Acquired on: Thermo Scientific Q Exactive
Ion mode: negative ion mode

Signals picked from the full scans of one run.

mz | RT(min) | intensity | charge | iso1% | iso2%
220.050 | 5.16 | 2.2e5 | - | - | -
289.050 | 5.16 | 1.8e5 | - | - | -
242.052 | 5.16 | 9.5e4 | - | - | -
373.126 | 5.16 | 9.1e4 | - | - | -
195.077 | 5.16 | 8.6e4 | - | - | -
212.835 | 5.16 | 5.3e4 | - | - | -
331.097 | 5.16 | 5.1e4 | - | - | -
192.958 | 5.16 | 4.3e4 | - | - | -
352.046 | 5.16 | 4.1e4 | - | - | -
214.833 | 5.16 | 4.0e4 | - | - | -
351.166 | 5.16 | 3.5e4 | - | - | -
416.142 | 5.16 | 3.5e4 | - | - | -
108.030 | 5.16 | 3.3e4 | - | - | -
379.382 | 5.16 | 3.0e4 | - | - | -
378.142 | 5.17 | 3.0e5 | - | - | -
215.092 | 5.17 | 2.1e5 | 1 | 12 | -
118.970 | 5.17 | 1.6e5 | - | - | -
116.935 | 5.17 | 1.5e5 | - | - | -
179.056 | 5.17 | 1.3e5 | - | - | -
381.150 | 5.17 | 9.1e4 | - | - | -
377.130 | 5.17 | 9.1e4 | - | - | -
210.076 | 5.17 | 7.3e4 | - | - | -
77.015 | 5.17 | 4.9e4 | - | - | -
134.895 | 5.17 | 4.5e4 | - | - | -
288.054 | 5.17 | 4.1e4 | - | - | -
249.069 | 5.17 | 3.7e4 | - | - | -
392.141 | 5.17 | 3.5e4 | - | - | -
170.082 | 5.17 | 3.4e4 | - | - | -
218.103 | 5.17 | 3.4e4 | - | - | -
89.043 | 5.18 | 2.0e5 | - | - | -
138.860 | 5.18 | 1.5e5 | - | - | -
187.080 | 5.18 | 1.2e5 | - | - | -
100.031 | 5.18 | 1.0e5 | - | - | -
197.808 | 5.18 | 6.3e4 | - | - | -
156.027 | 5.18 | 6.2e4 | - | - | -
100.023 | 5.18 | 3.4e4 | - | - | -
199.805 | 5.18 | 3.3e4 | - | - | -
130.135 | 5.18 | 3.2e4 | - | - | -
234.048 | 5.18 | 3.1e4 | - | - | -
84.028 | 5.19 | 1.6e5 | - | - | -
96.970 | 5.19 | 1.4e5 | - | - | -
184.996 | 5.19 | 8.0e4 | - | - | -
115.004 | 5.19 | 6.1e4 | - | - | -
247.102 | 5.19 | 6.0e4 | - | - | -
243.082 | 5.19 | 5.9e4 | - | - | -
166.062 | 5.19 | 5.7e4 | - | - | -
215.033 | 5.19 | 5.6e4 | - | - | -
195.811 | 5.19 | 5.1e4 | - | - | -
219.037 | 5.19 | 4.6e4 | - | - | -
271.119 | 5.19 | 4.1e4 | - | - | -
92.063 | 5.19 | 3.4e4 | - | - | -
144.012 | 5.19 | 3.3e4 | - | - | -
88.004 | 5.20 | 1.2e5 | - | - | -
175.061 | 5.20 | 1.1e5 | - | - | -
157.871 | 5.20 | 1.0e5 | - | - | -
221.800 | 5.20 | 7.7e4 | - | - | -
102.020 | 5.20 | 5.0e4 | - | - | -
87.027 | 5.20 | 4.9e4 | - | - | -
152.047 | 5.20 | 4.5e4 | - | - | -
84.022 | 5.20 | 4.0e4 | - | - | -
160.842 | 5.20 | 3.8e4 | - | - | -
215.129 | 5.20 | 3.7e4 | - | - | -
485.634 | 5.20 | 3.3e4 | - | - | -
370.156 | 5.20 | 3.2e4 | - | - | -
327.100 | 5.21 | 1.6e5 | - | - | -
127.997 | 5.21 | 1.0e5 | - | - | -
225.796 | 5.21 | 4.2e4 | - | - | -
183.069 | 5.21 | 4.1e4 | - | - | -
393.142 | 5.21 | 3.2e4 | - | - | -
114.936 | 5.22 | 3.0e5 | - | - | -
147.030 | 5.22 | 1.3e5 | - | - | -
72.993 | 5.22 | 5.8e4 | - | - | -
251.071 | 5.23 | 2.4e5 | - | - | -
124.906 | 5.23 | 1.1e5 | - | - | -
183.061 | 5.23 | 1.1e5 | - | - | -
158.082 | 5.23 | 6.1e4 | - | - | -
267.999 | 5.23 | 5.1e4 | - | - | -
387.026 | 5.23 | 4.5e4 | - | - | -
225.027 | 5.23 | 4.2e4 | - | - | -
132.013 | 5.23 | 3.1e4 | - | - | -
161.046 | 5.24 | 7.3e4 | - | - | -
216.099 | 5.24 | 3.5e4 | - | - | -
165.056 | 5.24 | 3.2e4 | - | - | -
83.001 | 5.25 | 6.9e4 | - | - | -
125.855 | 5.25 | 4.6e4 | - | - | -
120.987 | 5.25 | 4.0e4 | - | - | -
132.819 | 5.25 | 4.0e4 | - | - | -
156.067 | 5.25 | 3.6e4 | - | - | -
130.040 | 5.25 | 3.4e4 | - | - | -
113.025 | 5.26 | 1.3e5 | - | - | -
163.908 | 5.26 | 5.0e4 | - | - | -
103.004 | 5.27 | 3.5e5 | - | - | -
171.103 | 5.27 | 2.7e5 | - | - | -
244.113 | 5.27 | 6.0e4 | - | - | -
125.018 | 5.28 | 4.0e4 | - | - | -
260.122 | 5.28 | 3.1e4 | - | - | -
153.031 | 5.29 | 3.7e4 | - | - | -
185.082 | 5.30 | 2.1e5 | 1 | 12 | -
83.050 | 5.30 | 3.7e4 | - | - | -
141.034 | 5.30 | 3.6e4 | - | - | -
